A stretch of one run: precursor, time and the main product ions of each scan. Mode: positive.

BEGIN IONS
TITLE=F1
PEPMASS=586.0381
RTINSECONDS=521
558.0076 100
108.0857 12
349.9637 11
232.9239 10
352.0116 10
559.0193 10
349.2698 9
133.9228 8
265.9398 8
264.8490 8
583.0685 7
130.9724 7
173.1516 7
351.0135 7
584.3841 7
226.9799 7
287.9468 6
181.9478 6
290.9246 6
395.9682 6
480.7495 6
560.7738 6
268.9291 6
200.0966 6
224.9834 6
267.9436 6
413.9692 6
455.9763 6
END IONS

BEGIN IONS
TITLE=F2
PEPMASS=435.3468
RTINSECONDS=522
98.9850 100
116.9971 19
197.0106 15
178.9979 13
194.9959 12
433.2921 10
192.9955 10
194.9757 8
425.2780 8
234.8853 7
203.1660 6
195.9880 6
198.9882 6
291.8237 6
107.0842 5
390.8174 5
232.9801 5
164.9823 4
END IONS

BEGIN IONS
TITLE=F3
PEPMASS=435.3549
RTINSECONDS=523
98.9832 100
433.2956 49
198.9957 10
229.1557 10
80.9734 9
366.2354 9
116.9967 8
197.0072 8
212.9957 8
269.2172 8
194.9982 8
189.1665 8
306.1794 8
249.0838 7
227.2044 7
195.1037 6
198.0062 6
269.0815 6
387.2595 6
157.1243 6
178.9973 5
389.4691 5
133.0864 5
250.0741 5
END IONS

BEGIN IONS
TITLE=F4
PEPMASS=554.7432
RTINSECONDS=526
117.0901 100
175.1337 54
215.1426 46
81.0318 46
186.1232 42
233.1784 37
137.1113 21
551.5415 20
115.0751 18
551.3706 15
146.1101 14
545.3732 14
551.5124 14
535.5288 13
87.0437 13
221.1634 12
235.1654 12
340.2338 12
367.7746 12
384.7430 11
157.1036 11
204.1547 11
234.1837 11
118.1007 10
358.0331 10
90.9661 10
100.0852 10
331.2307 10
END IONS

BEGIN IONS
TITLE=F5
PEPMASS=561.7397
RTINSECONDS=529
559.3757 100
244.1665 33
87.0437 29
175.1306 29
186.1270 23
299.3091 22
327.3362 22
157.1095 19
282.2820 17
115.0744 17
101.0974 16
515.3134 15
310.3347 14
117.0919 12
235.1580 11
430.2020 11
99.0781 11
429.3035 11
310.3090 11
322.1828 11
513.3914 11
215.1204 10
247.1779 10
302.2148 10
290.8281 10
559.5125 10
263.1711 10
409.7728 10
END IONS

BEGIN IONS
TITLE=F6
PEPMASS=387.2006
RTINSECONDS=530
387.2005 100
385.2610 27
385.2887 15
289.3067 8
317.2008 7
124.9574 7
175.1317 7
339.3587 7
241.8606 6
183.0899 6
231.1231 6
385.3493 5
341.1869 5
338.3435 4
257.2247 4
END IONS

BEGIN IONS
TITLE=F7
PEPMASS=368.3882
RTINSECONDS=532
368.3907 100
200.2041 14
349.3212 12
351.3323 11
125.0602 7
230.9328 7
151.0251 7
283.0286 7
366.1461 7
117.0913 6
299.0652 5
321.1571 5
END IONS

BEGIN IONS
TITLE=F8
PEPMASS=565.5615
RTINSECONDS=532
282.2797 100
310.3134 57
565.5673 53
327.3354 30
283.2843 28
117.0889 20
309.3266 18
562.4891 16
118.0935 16
156.0992 16
300.3044 14
299.3044 12
262.0650 12
302.7118 12
217.1071 11
331.2448 9
299.3315 9
371.2377 9
186.1299 8
259.1764 8
273.1939 8
175.1299 7
268.9061 7
312.3201 7
329.3410 7
99.0806 7
198.1288 7
282.1071 7
END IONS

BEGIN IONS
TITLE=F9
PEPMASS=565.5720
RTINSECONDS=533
565.5685 100
310.3102 86
282.2767 71
117.0907 39
327.3416 25
299.3034 22
311.3146 20
175.1363 16
309.3195 11
186.1183 8
81.0261 8
369.1170 7
562.3320 7
187.1292 7
99.0772 6
309.8653 6
281.2947 5
283.2829 5
356.8220 5
300.3141 5
563.3661 5
395.0873 5
160.1115 5
244.1675 5
262.1936 5
439.2903 5
157.1128 5
231.1570 5
END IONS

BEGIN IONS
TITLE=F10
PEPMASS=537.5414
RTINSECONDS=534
282.2796 100
537.5405 45
299.3038 25
283.2852 16
87.0443 12
535.3299 12
223.0584 11
281.2973 11
429.0993 9
286.0077 9
253.0404 7
175.8089 7
287.0104 6
319.2090 6
461.2730 6
121.0261 6
318.7900 6
288.8648 5
327.1994 5
349.2364 5
267.0833 5
207.9910 5
249.2186 5
309.3431 4
352.7940 4
283.0279 4
163.0171 4
261.1642 4
END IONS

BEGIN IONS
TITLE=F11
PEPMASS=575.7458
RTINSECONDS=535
117.0914 100
215.1501 36
186.1257 34
573.3584 31
233.1784 23
175.1352 21
221.1520 18
99.0804 14
273.1895 12
506.3398 12
244.1736 12
259.8484 10
257.1815 10
262.1699 10
531.2026 10
204.1570 10
407.3014 10
137.1053 9
202.0977 9
234.2005 9
572.4114 9
573.0178 9
115.0763 9
157.1207 9
176.1546 9
81.0302 8
561.3206 8
81.0683 8
END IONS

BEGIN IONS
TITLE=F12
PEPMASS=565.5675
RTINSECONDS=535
282.2800 100
310.3078 71
565.5719 64
299.3077 32
117.0933 18
309.3276 16
281.2976 15
175.1339 14
311.3152 13
562.3548 9
283.2823 9
327.3318 8
81.0305 6
563.3278 6
284.2853 5
300.3114 5
301.2878 5
133.0908 5
282.2090 5
429.2832 5
108.0842 5
204.1551 4
425.3509 4
525.3559 4
233.1675 4
142.9373 4
313.2841 3
381.2350 3
END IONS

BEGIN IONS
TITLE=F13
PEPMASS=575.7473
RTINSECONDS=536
117.0903 100
186.1250 46
244.1694 29
215.1472 28
291.2189 22
81.0290 22
233.1713 22
146.1105 20
99.0833 18
389.2455 18
166.1294 16
349.2436 14
573.3738 14
439.2614 14
573.3451 14
273.1883 13
118.0926 12
318.0890 12
175.1050 12
313.1987 11
137.1086 11
207.0711 10
429.2874 10
245.0332 10
135.1073 10
196.1453 10
204.1535 9
281.3010 9
END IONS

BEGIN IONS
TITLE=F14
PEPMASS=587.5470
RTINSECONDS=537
586.0450 100
587.5524 85
558.0126 52
175.1357 24
87.0431 23
329.9587 19
391.9770 18
455.9826 16
176.1445 14
233.1740 13
267.1734 13
260.1369 13
559.0018 12
225.9253 12
585.4025 11
385.1764 11
585.4756 11
125.0350 10
137.0097 10
288.9366 10
103.0367 9
441.0188 9
157.1196 9
234.1845 9
393.9706 9
349.2860 9
351.9622 9
387.0888 9
END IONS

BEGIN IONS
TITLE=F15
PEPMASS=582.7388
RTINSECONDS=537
558.0193 100
117.0881 56
215.1489 44
244.1659 34
247.8336 30
329.9656 29
282.2767 26
273.1837 24
371.2379 22
456.8583 22
299.2984 21
186.1247 21
308.2940 21
167.0168 20
171.0791 18
87.0429 18
305.8855 17
367.1632 17
81.0296 15
291.2272 15
563.5535 15
166.0944 15
331.1982 15
372.2229 15
202.9693 14
115.0777 14
287.1905 14
309.9576 14
END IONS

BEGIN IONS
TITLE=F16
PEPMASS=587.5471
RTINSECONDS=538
587.5464 100
558.0135 64
186.1225 15
531.2468 13
117.0906 13
530.9028 13
475.1743 11
189.1404 10
175.1259 10
393.9712 9
389.2625 9
134.0920 8
585.7932 8
215.1737 8
584.4086 8
233.1816 8
274.9254 8
305.3130 8
434.1576 8
238.9645 7
585.0786 7
183.9561 7
310.3180 7
387.1111 7
413.9663 7
584.4610 7
559.0001 7
212.9092 6
END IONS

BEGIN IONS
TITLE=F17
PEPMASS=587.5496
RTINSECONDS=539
587.5518 100
586.0474 42
558.0204 22
531.2476 10
117.0903 9
274.9351 8
87.0434 8
245.9354 7
244.9268 6
287.0394 6
349.2557 5
371.1871 5
311.3013 5
363.0585 4
108.0854 4
196.9623 4
202.9887 4
233.1785 4
313.2009 4
349.1915 4
559.0371 4
81.0288 4
231.1717 4
289.9471 4
420.1136 4
584.8655 4
115.0772 4
188.0048 4
END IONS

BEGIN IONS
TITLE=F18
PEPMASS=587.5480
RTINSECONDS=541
587.5483 100
558.0110 10
585.9830 3
568.3788 3
393.9724 2
584.8589 2
372.9701 2
290.9246 2
288.9313 2
331.1253 2
549.6616 2
577.2047 2
81.0317 2
99.0829 2
117.0883 2
200.1204 2
414.7450 2
471.0625 2
581.1851 2
204.1519 2
455.9972 2
585.2700 2
373.9681 2
539.0314 2
551.3406 2
242.8901 2
167.9400 2
233.1795 2
END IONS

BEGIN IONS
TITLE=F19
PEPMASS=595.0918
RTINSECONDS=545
310.3106 100
117.0889 72
87.0444 49
175.1337 22
215.1460 21
233.1811 19
309.3291 16
384.7405 16
352.3267 14
108.0879 13
184.2015 12
244.1668 12
170.8961 12
281.0599 12
312.3122 11
302.7130 11
339.3781 11
217.1965 10
384.9484 10
441.6833 10
302.2216 10
133.0853 10
360.2482 9
327.2912 8
134.0916 8
264.1795 8
371.2311 8
101.0925 7
END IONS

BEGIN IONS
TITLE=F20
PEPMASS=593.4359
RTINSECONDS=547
310.3103 100
175.1320 84
233.1743 84
215.1456 50
117.0906 47
186.1244 39
311.3087 30
590.0670 22
204.1582 20
591.3680 19
591.0777 17
291.2185 16
331.2162 16
299.7369 15
327.3340 13
545.3676 13
539.3832 13
187.1333 13
264.2290 12
302.2203 12
591.4874 12
551.8489 12
590.4026 12
591.4251 12
590.5521 11
283.2923 11
355.0748 11
81.0299 11
END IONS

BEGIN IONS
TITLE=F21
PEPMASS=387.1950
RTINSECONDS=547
387.1987 100
385.2566 21
341.1935 6
323.9389 6
302.1848 5
125.0945 5
385.2072 5
168.0747 5
323.3337 5
370.2814 5
135.1023 5
251.1932 4
299.0638 4
290.1912 4
368.2179 4
109.0644 3
150.0243 3
191.9984 3
369.2122 3
315.1201 3
END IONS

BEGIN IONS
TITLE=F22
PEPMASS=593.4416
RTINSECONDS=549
117.0907 100
310.3119 85
175.1330 58
215.1456 51
186.1254 40
233.1722 37
291.2195 30
87.0460 28
244.1633 28
311.3167 17
262.2039 16
591.3892 16
81.0309 14
235.1657 14
260.1864 13
233.1359 13
273.1796 13
204.1554 13
309.3167 13
196.1416 12
185.1196 12
202.1390 11
313.2054 11
159.0999 11
357.1706 11
240.8354 11
115.0747 10
409.2970 10
END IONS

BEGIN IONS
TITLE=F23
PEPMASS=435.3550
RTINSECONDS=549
98.9844 100
169.1566 9
116.9965 9
157.1233 8
221.1366 8
126.9603 8
267.1650 6
317.1889 6
394.0413 6
173.1377 5
433.3549 5
433.2984 4
END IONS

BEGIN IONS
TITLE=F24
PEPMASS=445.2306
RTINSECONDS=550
443.3355 100
197.9997 12
393.2536 8
425.3322 8
233.1853 7
238.0582 7
163.0591 7
225.0578 7
399.2486 7
358.1937 7
443.2380 7
343.0036 6
443.1963 6
270.8973 6
END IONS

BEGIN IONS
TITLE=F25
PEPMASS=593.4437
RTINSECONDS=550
117.0904 100
175.1331 98
186.1242 66
81.0313 52
233.1734 47
310.3086 35
215.1463 35
87.0458 25
108.0867 23
244.1753 23
311.3131 20
204.1536 17
234.1765 15
545.3640 15
81.0709 14
260.1812 14
221.1433 13
349.2578 13
101.0948 13
118.0913 11
371.2547 11
173.1281 11
187.1269 11
270.7211 11
302.2128 11
349.7518 11
331.2248 11
176.1388 10
END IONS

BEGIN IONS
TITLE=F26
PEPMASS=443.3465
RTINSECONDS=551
399.2254 100
441.2820 94
341.1931 85
200.9217 69
196.1147 65
149.1051 61
287.7977 58
203.1908 56
257.0452 52
102.9473 48
441.3878 48
225.0477 45
259.0765 45
90.9741 44
217.1295 40
381.1939 39
324.9893 37
401.0305 37
390.0874 34
191.1772 31
441.3270 31
226.0401 29
231.1395 29
84.0445 27
359.0410 27
353.2285 26
END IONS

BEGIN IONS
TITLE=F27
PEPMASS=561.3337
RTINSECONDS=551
310.3103 100
282.2795 92
559.3808 31
309.3281 19
327.3399 18
299.3083 11
281.2959 10
559.5042 7
300.3141 4
117.0950 4
85.0462 4
311.3090 3
124.0848 3
149.0995 3
235.1142 3
410.2684 3
367.2591 3
499.7185 3
169.0282 3
513.3841 3
515.3157 3
97.0648 2
310.2440 2
558.8013 2
371.2433 2
205.1413 2
272.9125 2
299.2347 2
END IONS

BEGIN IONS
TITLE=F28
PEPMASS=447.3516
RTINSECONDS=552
445.2354 100
149.0245 32
445.3592 22
273.0452 16
359.0234 15
399.2305 12
399.2665 12
444.3442 11
249.1221 10
431.0875 10
400.2547 9
442.9010 9
445.3994 9
164.1156 8
167.0335 8
339.2013 8
285.0061 7
346.1509 7
382.2660 7
85.1021 6
93.0698 6
341.0196 6
END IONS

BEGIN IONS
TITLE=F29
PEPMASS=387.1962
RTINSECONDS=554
387.1998 100
385.2589 71
385.2907 31
283.1493 18
341.1926 17
339.3421 10
342.1845 10
385.1189 8
207.1351 8
185.1810 7
109.0666 7
370.2690 7
385.1685 7
83.0393 6
247.0968 6
341.1626 6
151.0721 5
END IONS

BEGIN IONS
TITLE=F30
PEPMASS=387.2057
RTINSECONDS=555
385.2552 100
283.1595 64
367.3773 27
109.0695 26
249.7243 26
163.0891 25
301.1012 25
340.3492 23
341.1904 23
209.1248 21
384.3445 21
225.0462 20
315.0607 20
296.1931 16
342.2044 16
371.0864 14
END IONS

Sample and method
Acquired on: maXis
Study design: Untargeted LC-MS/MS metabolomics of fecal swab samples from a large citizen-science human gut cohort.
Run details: run type: blank
Study: AmericanGut3K dataset
